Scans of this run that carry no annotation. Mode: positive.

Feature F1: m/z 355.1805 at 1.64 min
strong (>30%): 355.180
medium (5-30%): 131.067 133.079 137.113 143.064 148.064 173.116 313.206 337.167 353.191

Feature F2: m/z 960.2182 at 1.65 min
strong (>30%): 339.185 341.199 644.011
medium (5-30%): 340.187 342.205 343.216 344.217 355.181 357.197 645.010

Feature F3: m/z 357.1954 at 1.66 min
strong (>30%): 355.177 357.195
medium (5-30%): 157.078 171.094 199.128 217.114 299.155 337.164 339.187 355.215

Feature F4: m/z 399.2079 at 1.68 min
strong (>30%): 399.207
medium (5-30%): 72.908 115.935 147.059 159.059 247.918 339.182 340.192 341.193 357.193

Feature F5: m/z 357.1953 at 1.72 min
strong (>30%): 355.179 357.196
medium (5-30%): 93.042 107.059 119.062 121.077 143.064 159.063 331.206 339.187

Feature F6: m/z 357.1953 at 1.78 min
strong (>30%): 355.182 357.195
medium (5-30%): 119.062 131.060 155.069 157.088 159.100 169.083 299.186 339.180

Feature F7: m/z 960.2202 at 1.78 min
strong (>30%): 339.182 341.200 644.011
medium (5-30%): 340.185 342.201 343.215 357.197 645.014
weak (<5%): 337.166 341.161

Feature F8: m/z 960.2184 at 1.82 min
strong (>30%): 339.184 341.200 644.011
medium (5-30%): 340.187 342.201 343.220 357.201 358.198 645.019
weak (<5%): 343.180

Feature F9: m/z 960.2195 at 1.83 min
strong (>30%): 339.185 341.200 644.010
medium (5-30%): 340.188 342.203 343.221 357.193 645.017
weak (<5%): 534.467 646.012

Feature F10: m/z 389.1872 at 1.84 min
strong (>30%): 177.069 207.083 389.188
medium (5-30%): 339.184 357.198 387.182
weak (<5%): 191.087 214.898 254.916 294.884

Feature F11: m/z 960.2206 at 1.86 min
strong (>30%): 339.184 341.201 644.010
medium (5-30%): 200.931 340.190 342.202 343.214 357.199 645.014
weak (<5%): 90.951

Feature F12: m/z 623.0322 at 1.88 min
strong (>30%): 477.986 540.004 623.032
medium (5-30%): 331.944 393.964 413.971 415.967 455.983 475.990 558.015

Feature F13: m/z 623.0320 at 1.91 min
strong (>30%): 477.986 540.004 623.032
medium (5-30%): 331.944 393.964 413.971 415.967 455.983 475.991 558.015

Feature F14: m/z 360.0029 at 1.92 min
strong (>30%): 119.062 145.079 177.072 183.099 357.196 358.198
medium (5-30%): 109.077 157.081 199.132 357.158

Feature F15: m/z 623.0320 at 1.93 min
strong (>30%): 477.986 540.004 623.032
medium (5-30%): 331.946 393.965 413.971 415.965 455.982 475.990 558.015

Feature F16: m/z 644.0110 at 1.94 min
strong (>30%): 327.219 644.010
medium (5-30%): 309.164 325.205 328.226 339.185 341.204 582.008 602.015 603.024

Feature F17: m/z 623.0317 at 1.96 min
strong (>30%): 477.986 540.004 623.031
medium (5-30%): 393.964 413.971 415.967 455.983 475.990 541.007 558.015

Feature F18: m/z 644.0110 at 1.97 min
strong (>30%): 327.221 644.011
medium (5-30%): 309.208 313.132 325.204 326.211 328.225 339.182 455.984 602.024

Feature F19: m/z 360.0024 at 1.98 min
strong (>30%): 173.076 357.194 358.198
medium (5-30%): 93.044 105.042 107.059 153.068 177.070 211.131 341.170

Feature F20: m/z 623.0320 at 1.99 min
strong (>30%): 540.004 623.032
medium (5-30%): 393.964 413.972 415.967 455.983 475.989 477.986 541.008 558.016

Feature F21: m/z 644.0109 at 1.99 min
strong (>30%): 327.218 602.018 644.012
medium (5-30%): 325.206 326.208 328.223 329.130 339.178 341.197 343.214

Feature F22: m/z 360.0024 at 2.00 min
strong (>30%): 357.194 358.197
medium (5-30%): 119.061 121.079 133.079 149.074 155.062 171.058 171.099 185.115

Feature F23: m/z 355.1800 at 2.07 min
strong (>30%): 355.180
medium (5-30%): 105.046 109.039 121.076 135.058 137.080 157.081 183.096 339.176 353.168

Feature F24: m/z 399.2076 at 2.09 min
strong (>30%): 339.183 399.208
medium (5-30%): 113.938 115.934 133.948 247.914 340.182
weak (<5%): 147.058 167.004 393.976

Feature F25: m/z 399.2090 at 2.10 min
strong (>30%): 339.183 399.209
medium (5-30%): 115.934 133.945
weak (<5%): 98.960 113.938 198.173 316.966 341.197 357.189

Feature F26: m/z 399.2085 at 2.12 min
strong (>30%): 339.186 399.208
medium (5-30%): 113.939 115.936 133.948 280.921 311.939 341.206
weak (<5%): 116.941 198.166

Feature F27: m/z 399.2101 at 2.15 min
strong (>30%): 115.935 339.184 399.206
medium (5-30%): 98.959 133.945 340.185 341.198 349.962 357.195 375.968

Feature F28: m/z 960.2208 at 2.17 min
strong (>30%): 339.185 341.200 343.215 644.014
medium (5-30%): 340.187 342.201 344.223 357.201 645.014
weak (<5%): 646.021

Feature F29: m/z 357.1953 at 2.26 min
strong (>30%): 355.182 357.194
medium (5-30%): 58.034 121.077 123.057 154.984 159.099 169.075 175.136 339.180

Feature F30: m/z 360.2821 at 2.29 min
strong (>30%): 98.035 105.044 119.062 121.079 133.080 145.080 159.064 161.077 358.198 360.279

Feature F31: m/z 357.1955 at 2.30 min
strong (>30%): 355.181 357.195
medium (5-30%): 95.058 133.076 157.082 158.907 161.080 191.087 201.110 355.220

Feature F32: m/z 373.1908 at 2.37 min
strong (>30%): 327.147 373.192
medium (5-30%): 149.075 189.072 247.917 328.152 329.163 341.162 355.178 371.175

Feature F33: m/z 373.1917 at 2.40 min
strong (>30%): 327.147 373.190
medium (5-30%): 149.076 229.910 247.920 297.980 328.148 341.166 355.182 371.171

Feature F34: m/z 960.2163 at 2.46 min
strong (>30%): 339.183 341.199 644.012
medium (5-30%): 337.175 340.188 342.205 343.214 345.233 357.196 645.021

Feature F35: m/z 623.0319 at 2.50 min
strong (>30%): 477.986 540.004 623.031
medium (5-30%): 393.964 413.970 415.967 455.983 475.990 541.006 558.015

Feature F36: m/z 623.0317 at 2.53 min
strong (>30%): 477.986 540.004 623.032
medium (5-30%): 331.945 393.964 413.972 415.967 455.984 475.990 558.015

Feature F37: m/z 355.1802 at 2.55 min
strong (>30%): 355.180
medium (5-30%): 105.045 159.013
weak (<5%): 131.062 155.066 165.070 179.059 241.145 353.166 353.205

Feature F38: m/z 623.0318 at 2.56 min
strong (>30%): 477.985 540.004 623.031
medium (5-30%): 331.945 393.964 413.971 415.967 455.984 475.989 558.015

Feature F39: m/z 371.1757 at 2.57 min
strong (>30%): 325.132 369.158 371.176
medium (5-30%): 118.956 120.952 247.918 284.125 313.932 355.949 369.193

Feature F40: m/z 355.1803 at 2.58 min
strong (>30%): 355.182
medium (5-30%): 119.062 131.066 159.096 173.113 353.197
weak (<5%): 81.040 95.023 203.054 353.166

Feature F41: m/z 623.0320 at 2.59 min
strong (>30%): 477.986 540.004 623.032
medium (5-30%): 331.945 393.965 413.971 415.968 455.983 475.990 558.015

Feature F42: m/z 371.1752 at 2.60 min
strong (>30%): 313.130 371.173
medium (5-30%): 105.046 129.046 243.921 271.926 309.941 330.935 353.167 369.200

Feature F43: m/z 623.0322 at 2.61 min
strong (>30%): 477.986 540.005 558.016 623.032
medium (5-30%): 331.944 393.965 413.970 415.966 455.983 475.990

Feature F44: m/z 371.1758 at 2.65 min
strong (>30%): 313.131 371.175
medium (5-30%): 149.073 173.072 177.074 314.132 325.131 331.942 339.150 353.160

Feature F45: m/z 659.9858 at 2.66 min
strong (>30%): 339.185 340.188 341.200 343.217
medium (5-30%): 342.202 343.178 345.193 345.230 346.237 357.196

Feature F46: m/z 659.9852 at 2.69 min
strong (>30%): 339.184 340.187
medium (5-30%): 341.201 342.201 343.184 343.214 345.192 345.232 357.196 358.198

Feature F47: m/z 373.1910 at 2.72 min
strong (>30%): 371.175 373.192
medium (5-30%): 100.944 157.082 163.056 175.093 247.922 355.178 355.941 357.202

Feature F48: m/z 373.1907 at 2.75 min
strong (>30%): 371.177 373.191
medium (5-30%): 157.082 229.908 247.923 271.922 325.130 341.165 355.184 355.947

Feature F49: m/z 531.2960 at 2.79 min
strong (>30%): 234.134 513.285 531.296
medium (5-30%): 136.089 218.138 236.151 431.242 514.291 515.285 516.285

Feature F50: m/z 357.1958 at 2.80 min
strong (>30%): 357.195
medium (5-30%): 355.176
weak (<5%): 107.060 119.061 131.063 133.079 147.097 155.063 161.113 173.077

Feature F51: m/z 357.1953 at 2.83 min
strong (>30%): 355.180 357.196
medium (5-30%): 105.044 159.098 169.081 185.078 231.125 255.077 337.169 339.185

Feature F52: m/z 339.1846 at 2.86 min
strong (>30%): 339.184
medium (5-30%): 93.042 104.081 107.060 119.061 133.079 135.059 145.078 147.096 159.097

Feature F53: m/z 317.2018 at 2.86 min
strong (>30%): 105.044 107.061 119.061 131.062 133.079 145.080 147.059 147.096 157.081 171.098

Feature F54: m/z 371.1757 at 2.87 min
strong (>30%): 369.161 371.177
medium (5-30%): 134.012 229.904 243.124 271.115 313.130 339.143 354.170 369.198

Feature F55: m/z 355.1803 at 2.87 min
strong (>30%): 355.178
medium (5-30%): 105.043 119.061 133.079 147.096 155.063 161.074 286.043 337.174 353.161

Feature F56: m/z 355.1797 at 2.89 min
strong (>30%): 355.180
medium (5-30%): 95.061 109.078 119.061 121.078 123.092 188.067 339.185 353.164 353.206

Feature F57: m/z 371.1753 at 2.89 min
strong (>30%): 369.158 371.176
medium (5-30%): 147.013 187.058 271.916 309.944 327.148 351.954 353.165 355.179

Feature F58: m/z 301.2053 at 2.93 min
strong (>30%): 93.042 95.022 105.044 107.060 119.061 121.078 133.078 145.080 147.095 157.081

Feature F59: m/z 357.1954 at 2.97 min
strong (>30%): 357.195
medium (5-30%): 145.080 149.074 339.186 355.182
weak (<5%): 119.064 131.060 147.097 159.060 161.079

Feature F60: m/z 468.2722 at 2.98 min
strong (>30%): 404.271 468.272
medium (5-30%): 166.065 194.110 234.133 235.136 333.231 405.275 406.282
weak (<5%): 262.178

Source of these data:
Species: Lobophytum sp.
MS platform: maXis
Material: soft coral extract
Dataset: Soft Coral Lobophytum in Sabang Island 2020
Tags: Soft Coral, Diterpene, Cembranoids
